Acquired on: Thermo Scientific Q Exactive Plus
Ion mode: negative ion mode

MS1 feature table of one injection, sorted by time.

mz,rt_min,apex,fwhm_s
285.1134,12.81,4.3e5,3
406.2633,12.81,2.0e5,4
723.3808,12.82,4.2e5,3
467.3376,12.82,1.3e5,2
271.0978,12.82,1.0e5,2
785.1951,12.83,1.2e6,3
571.1136,12.83,5.4e5,4
409.3437,12.83,4.8e5,3
540.2646,12.83,4.2e5,3
415.2703,12.83,3.9e5,3
506.1207,12.83,3.4e5,3
315.2542,12.83,2.2e5,3
266.1036,12.83,2.0e5,3
557.1178,12.83,1.3e5,3
525.1142,12.83,1.0e5,3
496.3757,12.84,8.9e5,3
540.3001,12.84,7.2e5,4
528.1415,12.84,6.0e5,3
639.4115,12.84,1.2e5,3
430.2268,12.84,1.2e5,4
614.1193,12.84,1.0e5,5
435.2752,12.86,7.1e5,3
408.2520,12.86,5.8e5,3
609.1330,12.86,2.7e5,6
497.2945,12.86,2.0e5,4
389.2696,12.86,1.4e5,3
549.1156,12.86,1.3e5,2
861.4837,12.87,8.3e5,4
455.2416,12.87,1.2e5,8
437.3497,12.88,1.0e6,3
494.2526,12.88,9.0e5,3
438.2626,12.88,6.1e5,4
538.3150,12.88,3.4e5,6
575.1086,12.88,2.5e5,5
875.2549,12.88,1.9e5,3
759.4543,12.88,1.4e5,3
442.3175,12.88,1.3e5,4
450.2626,12.90,5.4e5,4
762.4139,12.90,4.7e5,4
463.1117,12.90,4.2e5,5
471.3479,12.90,2.4e5,3
740.3711,12.90,1.7e5,2
480.3807,12.90,1.5e5,3
496.2741,12.91,1.0e6,3
449.3273,12.91,7.2e5,3
495.3329,12.91,6.9e5,4
767.4450,12.91,3.8e5,4
791.3913,12.91,2.8e5,3
507.1015,12.91,1.4e5,6
263.1654,12.91,1.2e5,5
467.3375,12.91,1.1e5,4
398.2662,12.92,5.2e5,2
505.1144,12.92,3.1e5,3
243.1967,12.92,2.2e5,3
539.3407,12.92,1.4e5,9
185.9497,12.93,2.2e5,34
563.1198,12.93,2.1e5,3
401.1820,12.93,1.1e5,3
592.1542,12.94,7.6e5,3
570.1335,12.94,4.6e5,3
635.1260,12.94,4.0e5,4
326.9034,12.94,1.4e5,32
473.3641,12.94,1.2e5,2
383.3282,12.95,7.2e5,3
621.1307,12.95,1.5e5,3
613.1280,12.95,1.1e5,3
248.9608,12.95,1.0e5,11
476.2785,12.96,1.1e6,3
383.2419,12.96,1.4e5,2
192.9289,12.96,1.3e5,41
460.2528,12.96,1.2e5,6
151.9965,12.96,1.2e5,23
333.2074,12.96,1.1e5,2
482.2525,12.97,1.1e6,3
468.3325,12.97,2.7e5,4
639.1210,12.97,1.8e5,4
591.3539,12.97,1.1e5,2
564.3307,12.98,1.2e6,3
653.1519,12.98,4.8e5,2
489.1301,12.98,4.1e5,5
309.2073,12.98,2.2e5,4
270.9428,12.98,1.5e5,33
343.1953,12.98,1.4e5,4
432.2601,12.98,1.3e5,5
87.2895,12.99,7.4e5,2
830.5788,12.99,4.4e5,3
673.1446,12.99,3.7e5,3
109.3239,12.99,3.3e5,3
409.2960,12.99,3.2e5,3
595.2885,12.99,3.0e5,4
491.2101,12.99,3.0e5,3
97.4392,12.99,3.0e5,4
621.3934,12.99,3.0e5,2
528.1414,12.99,2.7e5,3
89.5090,12.99,2.6e5,3
883.5540,12.99,2.6e5,4
511.3040,12.99,2.5e5,4
117.9287,12.99,2.5e5,9
436.9930,12.99,1.9e5,3
506.1203,12.99,1.7e5,3
325.1844,12.99,1.6e5,42
761.5794,12.99,1.5e5,5
89.6205,12.99,1.3e5,3
285.2072,12.99,1.1e5,5
677.5235,12.99,1.1e5,8
449.2906,12.99,1.1e5,5
87.0650,13.01,1.1e6,3
427.2620,13.01,1.0e6,3
84.0089,13.01,8.9e5,10
554.2795,13.01,4.3e5,3
699.1381,13.01,4.1e5,4
578.2179,13.01,3.2e5,3
614.3307,13.01,3.1e5,3
187.9419,13.01,2.5e5,4
797.4560,13.01,2.4e5,5
796.5578,13.01,1.8e5,18
483.2727,13.01,1.5e5,4
493.3175,13.01,1.3e5,5
614.3720,13.01,1.3e5,5
523.3642,13.01,1.1e5,7
690.5074,13.01,1.1e5,6
927.6564,13.01,1.0e5,3
924.5601,13.01,1.0e5,3
827.6642,13.02,8.6e5,2
497.2942,13.02,8.2e5,4
313.2386,13.02,6.5e5,3
526.3154,13.02,2.8e5,3
609.1326,13.02,2.7e5,6
571.1138,13.02,2.3e5,6
740.3713,13.02,2.2e5,2
80.3778,13.02,2.1e5,3
762.4144,13.02,2.1e5,6
607.1260,13.02,1.1e5,5
449.2435,13.02,1.1e5,5
656.1661,13.03,7.1e5,3
537.2158,13.03,6.7e5,6
469.1076,13.03,4.0e5,2
634.1455,13.03,3.5e5,3
498.2829,13.03,3.4e5,3
527.2603,13.03,2.4e5,6
169.0255,13.03,1.5e5,21
605.2027,13.03,1.2e5,6
575.1085,13.03,1.1e5,7
703.1330,13.03,1.1e5,4
677.1403,13.03,1.1e5,2
89.0244,13.05,7.2e5,20
478.2577,13.05,5.8e5,4
868.6214,13.05,4.8e5,2
887.5006,13.05,4.2e5,4
527.3040,13.05,1.6e5,7
890.6036,13.05,1.2e5,2
551.1274,13.05,1.2e5,5
293.2124,13.06,1.1e6,6
455.2416,13.06,6.7e5,5
538.3539,13.06,3.9e5,3
737.1580,13.06,2.1e5,3
763.1728,13.06,2.0e5,5
271.1918,13.06,1.4e5,2
371.2552,13.07,8.4e5,2
409.3436,13.07,6.8e5,3
635.1259,13.07,2.9e5,5
520.2680,13.07,2.9e5,4
329.1760,13.07,1.6e5,2
368.1140,13.07,1.1e5,2
603.3416,13.09,7.0e5,3
383.2416,13.09,6.8e5,3
592.1538,13.09,6.1e5,3
632.3179,13.09,5.9e5,4
910.6707,13.09,5.0e5,4
995.6490,13.09,3.0e5,4
378.2499,13.09,2.5e5,4
504.3079,13.09,2.0e5,3
707.5468,13.09,2.0e5,4
351.2309,13.09,1.8e5,3
422.2527,13.09,1.7e5,3
229.1446,13.09,1.7e5,2
581.3212,13.09,1.7e5,4
447.2994,13.09,1.5e5,3
415.1789,13.09,1.4e5,3
555.2998,13.09,1.4e5,8
361.2598,13.09,1.0e5,2
559.3121,13.09,1.0e5,2
435.2743,13.10,1.2e6,4
681.1676,13.10,8.8e5,3
720.1788,13.10,3.8e5,3
313.0787,13.10,2.2e5,3
1020.5570,13.10,2.2e5,3
477.2463,13.10,1.9e5,3
698.1573,13.10,1.3e5,3
155.8742,13.10,1.1e5,10
544.2660,13.11,4.5e5,7
787.4198,13.11,3.2e5,5
389.2696,13.11,1.7e5,3
801.1932,13.11,1.7e5,3
519.1298,13.11,1.4e5,3
639.1206,13.11,1.3e5,4
513.2890,13.11,1.2e5,4
576.2030,13.11,1.2e5,6
738.3918,13.11,1.2e5,3
449.2908,13.11,1.0e5,3
